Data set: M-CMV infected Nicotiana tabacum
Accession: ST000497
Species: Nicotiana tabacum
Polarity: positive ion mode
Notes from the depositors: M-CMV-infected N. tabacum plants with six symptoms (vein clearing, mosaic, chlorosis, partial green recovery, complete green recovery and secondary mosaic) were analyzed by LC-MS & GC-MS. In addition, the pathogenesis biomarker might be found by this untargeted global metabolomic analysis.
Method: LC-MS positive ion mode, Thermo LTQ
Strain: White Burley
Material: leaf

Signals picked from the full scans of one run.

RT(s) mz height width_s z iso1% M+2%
107 114.1 1.4e4 13 - - -
109 237.0 4.6e4 3 - - -
109 190.1 4.4e4 2 - - -
109 242.2 4.0e4 2 - - -
109 461.1 2.9e4 3 1 41 -
109 492.3 1.8e4 2 1 42 -
109 307.2 1.4e4 3 - - -
110 464.4 2.3e4 2 1 39 -
110 144.1 2.0e4 7 - - -
111 95.7 8.0e4 6 - - -
111 374.2 6.4e4 2 1 19 -
111 536.4 3.1e4 2 - - -
111 201.1 2.5e4 4 - - -
111 197.0 2.4e4 13 - - -
111 185.1 6.8e4 3 - - -
111 237.1 3.5e4 2 - - -
111 216.2 1.6e4 13 - - -
112 322.3 3.8e4 2 - - -
112 282.2 4.8e4 2 1 19 -
112 364.1 2.9e4 3 - - -
112 186.1 2.8e4 13 - - -
112 178.1 2.0e4 2 - - -
112 427.3 1.6e4 2 - - -
112 129.1 1.5e4 13 - - -
112 302.4 5.3e4 2 - - -
112 388.4 2.9e4 2 - - -
112 298.1 2.6e4 2 - - -
113 485.6 4.4e4 2 1 47 12
113 303.4 3.9e4 2 - - -
113 521.3 2.6e4 2 1 30 -
113 305.2 1.8e4 13 - - -
113 382.3 1.6e4 2 - - -
113 454.2 1.6e4 2 1 47 -
113 452.2 4.2e4 3 1 44 -
113 247.1 2.2e4 3 - - -
113 440.2 1.6e4 2 - - -
113 744.4 1.6e4 4 - - -
113 450.0 1.5e4 2 - - -
113 246.1 1.4e4 4 - - -
114 343.3 3.6e4 2 - - -
114 257.2 2.3e4 2 - - -
114 338.1 7.7e4 2 - - -
114 337.2 5.5e4 2 - - -
114 82.9 2.8e4 4 - - -
114 249.2 1.4e4 9 - - -
114 297.1 2.7e4 3 - - -
114 248.3 1.8e4 2 - - -
115 238.9 7.8e4 2 1 12 -
115 120.1 5.3e4 2 - - -
115 352.9 2.8e4 2 - - -
115 556.3 2.7e4 2 1 39 -
115 549.4 1.7e4 2 - - -
115 552.2 1.7e4 1 - - -
115 427.0 1.6e4 3 1 33 -
115 430.1 1.6e4 2 1 44 -
115 444.1 6.2e4 2 1 42 -
115 235.2 3.7e4 2 - - -
115 392.2 2.3e4 2 - - -
116 225.2 3.1e4 2 - - -
116 248.8 1.7e4 2 - - -
116 449.4 3.5e4 1 1 24 -
116 100.0 2.1e4 2 - - -
116 227.1 1.6e4 5 - - -
116 219.2 4.0e4 2 - - -
116 298.2 3.0e4 2 - - -
116 221.1 2.6e4 3 - - -
116 246.3 1.6e4 2 - - -
116 220.3 1.4e4 2 - - -
117 408.1 1.5e4 4 - - -
117 237.2 1.5e4 2 - - -
117 464.2 1.9e4 3 - - -
118 260.1 7.2e4 2 1 18 -
118 194.2 2.9e4 6 - - -
118 324.1 1.6e4 3 - - -
118 242.4 2.1e4 4 - - -
118 328.2 1.9e4 5 - - -
119 224.2 3.2e4 2 - - -
119 176.2 1.8e4 9 - - -
119 138.1 2.2e4 8 - - -
119 385.1 1.8e4 3 - - -
119 257.2 1.7e4 3 - - -
119 190.1 1.6e4 2 - - -
120 339.2 7.1e4 2 1 17 -
120 448.0 1.9e4 3 - - -
121 184.1 4.7e4 2 - - -
121 486.1 2.5e4 1 - - -
121 469.3 1.5e4 2 - - -
122 347.4 2.3e4 3 - - -
122 353.3 2.0e4 2 - - -
122 310.2 1.4e4 3 - - -
122 449.3 5.3e4 2 1 24 7
122 189.1 2.4e4 3 - - -
122 298.2 2.4e4 3 - - -
122 309.3 1.7e4 3 - - -
122 217.1 4.1e4 2 - - -
122 182.1 3.2e4 14 - - -
122 178.2 2.4e4 6 - - -
122 233.3 1.9e4 3 - - -
122 211.3 1.9e4 3 - - -
122 306.3 1.8e4 2 - - -
